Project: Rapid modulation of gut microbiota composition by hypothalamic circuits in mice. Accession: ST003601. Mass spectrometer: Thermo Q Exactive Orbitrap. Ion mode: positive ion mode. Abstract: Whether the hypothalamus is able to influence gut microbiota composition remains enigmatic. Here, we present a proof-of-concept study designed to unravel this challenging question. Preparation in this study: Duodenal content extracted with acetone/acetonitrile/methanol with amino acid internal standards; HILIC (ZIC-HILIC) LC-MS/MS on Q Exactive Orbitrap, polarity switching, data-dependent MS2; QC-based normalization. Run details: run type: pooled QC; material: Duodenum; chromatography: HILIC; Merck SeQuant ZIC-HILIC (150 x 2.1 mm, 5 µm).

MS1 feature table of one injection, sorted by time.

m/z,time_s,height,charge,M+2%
137.983,905,8.9e4,-,-
252.977,905,8.4e4,-,-
482.271,905,7.4e4,-,-
412.113,905,7.2e4,-,-
271.074,905,6.7e4,-,-
326.004,905,5.7e4,-,-
234.947,905,5.7e4,-,-
144.982,908,1.6e6,-,-
123.055,908,7.9e5,-,-
384.771,908,5.7e5,2,-
197.103,908,4.0e5,-,-
322.212,908,3.0e5,-,-
345.224,908,1.9e5,-,-
432.281,908,1.2e5,-,-
205.155,908,1.2e5,-,-
142.939,908,1.1e5,-,-
183.965,908,9.1e4,-,-
206.114,908,7.3e4,-,-
402.271,908,7.2e4,-,-
373.244,908,5.7e4,-,-
294.181,912,1.3e6,1,-
227.114,912,5.7e5,1,-
317.218,912,3.9e5,-,-
389.250,912,3.2e5,-,-
357.249,912,1.6e5,1,-
389.235,912,1.4e5,2,-
472.287,912,6.8e4,-,-
76.039,915,9.7e5,-,-
124.100,915,8.8e5,-,-
146.980,915,7.3e5,-,-
361.198,915,7.2e5,1,-
138.091,915,6.6e5,1,-
62.060,915,4.4e5,-,-
361.244,915,4.1e5,-,-
345.249,915,3.6e5,1,-
121.065,915,3.6e5,-,-
132.066,915,3.0e5,-,-
127.087,915,2.8e5,-,-
600.371,915,2.4e5,-,-
76.076,915,2.2e5,-,-
150.076,915,2.0e5,-,-
140.082,915,1.8e5,-,-
122.071,915,1.6e5,-,-
81.047,915,1.5e5,-,-
132.107,915,1.4e5,-,-
143.081,915,1.4e5,-,-
154.097,915,1.3e5,-,-
110.060,915,1.0e5,-,-
145.097,915,9.5e4,-,-
560.340,915,9.1e4,-,-
533.328,915,9.1e4,-,-
130.097,915,7.8e4,-,-
173.128,915,7.7e4,-,-
142.097,915,7.6e4,-,-
136.087,915,6.8e4,-,-
152.082,915,6.5e4,-,-
271.140,915,5.8e4,-,-
471.292,915,5.7e4,-,-
73.076,915,5.5e4,-,-
529.334,915,5.5e4,-,-
95.063,915,5.5e4,-,-
144.081,915,5.4e4,-,-
111.044,915,5.3e4,-,-
92.071,915,5.3e4,-,-
358.154,915,4.7e4,-,-
86.096,918,5.4e5,-,-
103.087,918,9.8e4,-,-
157.097,918,9.4e4,-,-
116.082,918,7.8e4,-,-
171.076,918,6.9e4,-,-
155.081,918,6.4e4,-,-
428.220,918,5.9e4,-,-
402.246,918,5.3e4,-,-
87.044,918,5.3e4,-,-
139.119,921,1.6e6,-,-
104.071,921,6.8e5,1,-
326.182,921,6.5e5,1,-
397.219,921,1.6e5,-,-
188.139,921,1.2e5,-,-
132.097,921,1.2e5,-,-
132.096,921,1.0e5,-,-
287.117,921,8.9e4,-,-
134.081,921,8.2e4,-,-
134.106,921,6.3e4,-,-
240.170,924,1.4e6,1,-
122.084,924,9.7e5,-,-
123.055,924,7.4e5,-,-
177.102,924,1.4e5,-,-
184.108,924,9.3e4,-,-
446.243,924,7.8e4,-,-
92.059,924,4.9e4,-,-
74.060,928,7.8e5,-,-
141.113,928,7.8e5,-,-
416.261,928,3.6e5,-,-
189.135,928,3.0e5,-,-
359.240,928,2.6e5,1,-
375.235,928,2.5e5,-,-
70.065,928,1.3e5,-,-
132.098,928,1.0e5,-,-
160.076,928,9.3e4,-,-
432.227,928,8.7e4,-,-
200.103,928,7.3e4,-,-
445.276,928,5.8e4,-,-
76.039,931,9.2e5,-,-
203.139,931,3.8e5,1,-
389.250,931,2.0e5,-,-
146.605,931,1.8e5,-,-
323.182,931,9.3e4,-,-
413.214,931,9.2e4,-,-
490.287,931,6.4e4,-,-
279.686,931,5.2e4,-,-
462.292,931,4.7e4,-,-
317.218,934,1.0e6,1,-
90.091,934,6.0e5,-,-
361.244,934,4.9e5,1,-
347.228,934,4.4e5,-,-
505.280,934,2.0e5,-,-
401.160,934,1.8e5,-,-
147.043,934,1.5e5,-,-
389.695,934,1.3e5,-,-
159.113,934,1.1e5,-,-
312.166,934,8.6e4,-,-
282.179,934,8.5e4,-,-
146.165,934,6.5e4,-,-
398.239,934,5.7e4,-,-
190.097,937,2.8e5,-,-
83.040,937,1.6e5,-,-
478.743,937,1.4e5,2,-
442.277,937,1.3e5,-,-
723.856,937,7.0e4,2,-
458.272,937,6.8e4,-,-
510.267,937,6.0e4,-,-
90.058,937,5.8e4,-,-
83.058,940,3.8e5,-,-
444.281,940,8.9e4,-,-
375.206,940,5.8e4,-,-
383.203,944,3.0e5,1,-
531.313,944,5.3e4,-,-
345.224,947,3.1e5,1,-
374.239,947,2.5e5,-,-
107.967,947,1.4e5,-,-
381.213,947,1.3e5,-,-
653.350,947,1.0e5,-,-
584.340,947,9.2e4,-,-
324.228,947,8.7e4,-,-
209.946,947,7.8e4,-,-
515.318,947,6.5e4,-,-
459.292,947,5.1e4,-,-
464.254,950,2.3e5,-,-
783.435,950,1.1e5,-,-
277.127,950,1.0e5,-,-
192.062,950,9.4e4,-,-
440.225,950,6.8e4,-,-
151.035,953,5.9e5,1,15
347.229,953,5.9e5,1,-
388.255,953,4.6e5,-,-
342.177,953,1.8e5,-,-
414.271,953,1.6e5,1,-
371.240,953,1.0e5,-,-
90.977,953,7.3e4,-,-
264.144,953,6.6e4,-,-
417.270,953,6.1e4,-,-
196.181,953,5.7e4,-,-
271.152,956,9.4e5,2,-
541.298,956,4.5e5,1,-
418.265,956,4.4e5,1,-
165.051,956,1.8e5,-,-
435.235,956,1.1e5,-,-
152.036,956,7.5e4,-,-
132.108,956,6.9e4,-,-
377.196,956,6.6e4,-,-
280.674,960,1.3e5,-,-
546.324,960,6.6e4,-,-
192.074,960,6.0e4,-,-
282.178,960,5.7e4,-,-
330.123,963,6.9e4,-,-
443.225,963,5.9e4,-,-
84.057,966,5.0e5,-,-
331.208,966,1.1e5,-,-
329.218,966,4.7e4,-,-
164.085,969,1.1e6,-,-
311.146,969,6.8e5,-,-
83.058,969,4.7e5,-,-
164.091,969,3.6e5,-,-
320.157,969,3.4e5,-,-
333.128,969,2.8e5,-,-
375.234,969,2.5e5,-,-
294.217,969,2.4e5,1,-
66.034,969,2.2e5,-,-
93.045,969,2.1e5,-,-
83.080,969,1.6e5,-,-
82.052,969,1.5e5,-,-
342.139,969,1.5e5,-,-
324.166,969,1.4e5,-,-
205.119,969,1.3e5,-,-
194.033,969,1.2e5,-,-
167.092,969,9.0e4,-,-
112.087,969,7.1e4,-,-
139.050,969,5.8e4,-,-
138.066,969,5.7e4,-,-
333.115,969,5.5e4,-,-
88.076,973,1.1e6,-,-
79.990,973,8.6e5,-,-
76.039,973,8.2e5,-,-
141.113,973,7.1e5,-,-
156.072,973,5.5e5,-,-
306.159,973,5.5e5,1,-
187.070,973,5.3e5,-,-
317.218,973,3.8e5,1,-
72.081,973,2.7e5,-,-
156.066,973,1.6e5,-,-
256.001,973,1.5e5,-,-
339.143,973,1.3e5,-,-
365.065,973,1.2e5,-,-
599.856,973,9.8e4,-,-
446.272,973,9.5e4,-,-
224.051,973,8.3e4,-,-
360.223,973,7.4e4,-,-
249.145,973,6.4e4,-,-
497.283,973,5.4e4,-,-
387.047,973,5.3e4,-,-
374.076,973,5.1e4,-,-
355.109,973,4.8e4,-,-
90.091,976,6.1e5,-,-
274.212,976,3.4e5,-,-
409.244,976,3.2e5,1,-
200.041,976,2.7e5,-,-
349.190,976,1.4e5,-,-
208.181,976,1.2e5,-,-
277.983,976,4.8e4,-,-
436.764,979,7.6e4,-,-
209.052,979,7.5e4,-,-
471.292,979,6.1e4,-,-
253.129,982,2.4e5,-,-
343.234,982,6.2e4,-,-
402.245,982,4.8e4,-,-
161.128,986,4.9e5,-,-
124.087,986,3.8e5,-,-
361.219,986,1.2e5,-,-
883.474,986,8.4e4,1,-
509.276,986,5.8e4,-,-
279.168,986,5.1e4,-,-
175.144,989,1.6e6,1,-
123.055,989,6.4e5,-,-
347.228,989,3.9e5,1,-
175.125,989,3.4e5,-,-
60.045,989,1.9e5,-,-
213.075,989,9.4e4,-,-
204.123,989,5.5e4,-,-
349.230,992,1.3e6,-,-
176.116,992,1.1e6,1,-
197.101,992,1.0e6,1,-
82.048,992,7.0e5,-,-
84.057,992,4.6e5,-,-
130.097,992,4.1e5,-,-
158.092,992,2.9e5,-,-
371.212,992,1.9e5,-,-
303.202,992,1.8e5,-,-
184.124,992,1.5e5,-,-
358.185,992,1.4e5,-,-
359.238,992,1.2e5,-,-
184.144,992,1.2e5,-,-
663.226,992,1.1e5,-,-
403.149,992,8.3e4,-,-
212.139,992,7.6e4,-,-
444.281,992,6.1e4,-,-
207.109,992,5.6e4,-,-
157.109,992,5.3e4,-,-
88.076,995,1.1e6,-,-
489.114,995,8.9e5,1,-
141.113,995,7.1e5,-,-
76.039,995,6.7e5,-,-
375.234,995,5.6e5,1,-
83.063,995,4.4e5,-,-
388.255,995,3.1e5,1,-
361.198,995,2.7e5,-,-
61.040,995,2.4e5,-,-
151.035,995,2.4e5,-,-
278.153,995,2.2e5,1,-
275.043,995,1.4e5,-,-
191.139,995,1.1e5,-,-
175.180,995,1.0e5,-,-
191.116,995,1.0e5,-,-
219.083,995,9.6e4,-,-
381.224,995,8.2e4,-,-
408.222,995,7.7e4,-,-
511.291,995,7.4e4,-,-
260.096,995,5.4e4,-,-
97.063,995,4.8e4,-,-
170.092,999,1.6e6,1,-
241.129,999,2.1e5,-,-
511.096,999,6.2e4,-,-
257.124,1002,1.4e6,1,-
246.181,1002,7.2e5,-,-
338.182,1002,2.9e5,-,-
260.172,1002,2.0e5,-,-
290.182,1005,1.4e5,-,-
181.133,1005,1.2e5,-,-
360.223,1005,8.9e4,-,-
199.131,1005,7.9e4,-,-
96.057,1005,4.9e4,-,-
123.055,1008,6.4e5,-,-
317.218,1008,4.3e5,-,-
338.207,1008,1.6e5,-,-
285.666,1008,1.5e5,-,-
298.151,1008,1.2e5,-,-
249.095,1008,1.2e5,-,-
575.224,1008,8.5e4,-,-
374.239,1008,8.3e4,-,-
186.124,1008,7.9e4,-,-
228.111,1008,6.8e4,-,-
424.740,1008,6.8e4,-,-
292.202,1008,4.9e4,-,-
132.097,1008,4.6e4,-,-
570.324,1012,1.2e6,1,6
347.228,1012,3.7e5,-,-
294.217,1012,3.1e5,-,-
333.213,1012,2.8e5,-,-
61.040,1012,2.5e5,-,-
83.041,1012,1.4e5,-,-
333.192,1012,1.4e5,-,-
285.119,1012,9.0e4,-,-
592.306,1012,8.6e4,-,-
492.242,1012,5.6e4,-,-
171.113,1012,4.6e4,-,-
214.647,1015,1.0e6,2,-
141.113,1015,6.3e5,-,-
83.063,1015,4.7e5,-,-
242.642,1015,4.5e5,2,-
343.208,1015,4.2e5,1,-
83.058,1015,3.4e5,-,-
187.180,1015,3.0e5,-,-
160.097,1015,2.9e5,-,-
347.137,1015,1.9e5,-,-
247.037,1015,1.8e5,-,-
83.080,1015,1.6e5,-,-
414.245,1015,1.6e5,-,-
373.219,1015,1.6e5,-,-
814.441,1015,1.3e5,-,-
575.314,1015,1.2e5,-,-
459.292,1015,8.4e4,-,-
288.228,1015,8.1e4,-,-
330.179,1015,8.0e4,-,-
428.286,1015,7.9e4,-,-
172.120,1015,5.9e4,-,-
209.103,1015,4.7e4,-,-
79.990,1018,8.6e5,-,-
272.171,1018,8.4e5,-,-
232.165,1018,5.8e5,-,-
293.218,1018,4.4e5,-,-
84.081,1018,4.3e5,-,-
137.103,1018,4.1e5,-,-
129.102,1018,3.8e5,-,-
148.110,1018,3.4e5,-,-
169.095,1018,2.8e5,-,-
147.107,1018,2.6e5,-,-
216.207,1018,2.6e5,-,-
147.118,1018,2.6e5,-,-
276.191,1018,2.2e5,-,-
191.077,1018,2.1e5,-,-
154.123,1018,1.9e5,-,-
386.239,1018,1.8e5,-,-
147.121,1018,1.1e5,-,-
342.177,1018,1.0e5,-,-
132.107,1018,5.3e4,-,-
462.267,1021,1.5e5,-,-
438.234,1021,9.7e4,-,-
560.340,1021,8.0e4,-,-
310.176,1025,1.5e5,-,-
323.169,1025,1.3e5,-,-
417.245,1025,1.2e5,-,-
284.135,1025,8.4e4,-,-
425.214,1025,5.8e4,-,-
369.249,1028,8.0e5,1,-
141.113,1028,6.5e5,-,-
76.039,1028,6.2e5,-,-
79.029,1028,4.8e5,-,-
361.219,1028,1.8e5,-,-
506.301,1028,1.7e5,2,-
249.096,1028,1.6e5,-,-
228.117,1028,1.5e5,-,-
268.163,1028,7.8e4,-,-
430.241,1028,7.1e4,-,-
650.381,1028,6.5e4,2,-
122.084,1031,5.6e5,-,-
205.155,1031,5.4e5,1,-
123.594,1031,3.4e5,-,-
475.241,1031,2.8e5,1,-
241.129,1031,2.4e5,-,-
290.182,1031,1.9e5,-,-
430.266,1031,7.8e4,-,-
257.124,1034,1.1e6,1,-
329.193,1034,3.3e5,-,-
279.106,1034,1.8e5,-,-
402.246,1034,5.4e4,-,-
288.666,1034,4.9e4,-,-
76.039,1038,6.1e5,-,-
260.197,1038,6.0e5,1,-
345.213,1038,2.4e5,1,-
473.271,1038,7.0e4,-,-
